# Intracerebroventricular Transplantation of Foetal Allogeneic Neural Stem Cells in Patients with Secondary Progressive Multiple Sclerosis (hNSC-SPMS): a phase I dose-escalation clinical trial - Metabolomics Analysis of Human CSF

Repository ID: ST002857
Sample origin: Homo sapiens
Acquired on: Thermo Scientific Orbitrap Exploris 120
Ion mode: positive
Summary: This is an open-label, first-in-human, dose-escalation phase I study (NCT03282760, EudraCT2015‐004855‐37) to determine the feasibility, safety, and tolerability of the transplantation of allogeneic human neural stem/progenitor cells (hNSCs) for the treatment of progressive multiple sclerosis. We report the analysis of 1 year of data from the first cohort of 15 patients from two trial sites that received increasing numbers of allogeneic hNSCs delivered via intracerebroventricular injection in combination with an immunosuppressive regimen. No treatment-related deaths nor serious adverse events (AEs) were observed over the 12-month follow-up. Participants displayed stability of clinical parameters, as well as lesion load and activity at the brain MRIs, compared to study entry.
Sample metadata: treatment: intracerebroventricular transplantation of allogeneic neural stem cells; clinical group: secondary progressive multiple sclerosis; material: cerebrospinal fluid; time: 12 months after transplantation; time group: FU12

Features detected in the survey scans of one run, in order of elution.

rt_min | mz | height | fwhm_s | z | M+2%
3.75 | 356.070 | 2.2e5 | 4 | - | -
3.75 | 88.112 | 1.8e5 | 3 | - | -
3.75 | 357.067 | 1.6e5 | 5 | - | -
3.75 | 790.247 | 1.3e5 | 4 | - | -
3.75 | 809.262 | 1.3e5 | 2 | - | -
3.75 | 81.053 | 5.6e4 | 2 | - | -
3.76 | 513.376 | 7.0e5 | 2 | 1 | -
3.76 | 780.193 | 3.4e5 | 1 | - | -
3.76 | 308.026 | 2.1e5 | 4 | - | -
3.76 | 871.158 | 1.9e5 | 4 | 1 | -
3.76 | 827.243 | 1.5e5 | 2 | 1 | -
3.77 | 807.262 | 5.5e5 | 5 | 1 | -
3.77 | 261.131 | 1.4e5 | 6 | - | -
3.77 | 158.096 | 1.3e5 | 5 | - | -
3.77 | 127.087 | 9.0e4 | 2 | - | -
3.77 | 373.105 | 5.4e4 | 2 | - | -
3.77 | 270.978 | 1.5e5 | 2 | - | -
3.77 | 252.876 | 8.0e4 | 1 | - | -
3.78 | 707.170 | 5.0e5 | 3 | 1 | 35
3.78 | 469.350 | 4.6e5 | 2 | 1 | -
3.78 | 536.165 | 3.8e5 | 2 | 1 | 31
3.78 | 541.121 | 3.4e5 | 3 | 1 | -
3.78 | 590.267 | 1.3e5 | 3 | - | -
3.78 | 354.895 | 1.1e5 | 1 | - | -
3.78 | 694.832 | 1.0e5 | 1 | - | -
3.78 | 527.392 | 9.8e4 | 1 | - | -
3.78 | 65.019 | 5.4e4 | 1 | - | -
3.78 | 216.923 | 8.8e5 | 1 | - | -
3.78 | 472.902 | 8.4e5 | 2 | 1 | -
3.78 | 488.873 | 4.9e5 | 1 | - | -
3.78 | 556.860 | 4.8e5 | 1 | - | -
3.78 | 420.885 | 4.5e5 | 1 | - | -
3.78 | 744.853 | 4.4e5 | 2 | - | -
3.78 | 692.834 | 4.3e5 | 1 | - | -
3.78 | 352.898 | 4.0e5 | 1 | - | -
3.78 | 624.848 | 3.1e5 | 1 | - | -
3.78 | 825.839 | 2.8e5 | 1 | - | -
3.78 | 218.920 | 2.6e5 | 1 | - | -
3.78 | 760.824 | 2.4e5 | 2 | - | -
3.78 | 411.094 | 2.2e5 | 2 | - | -
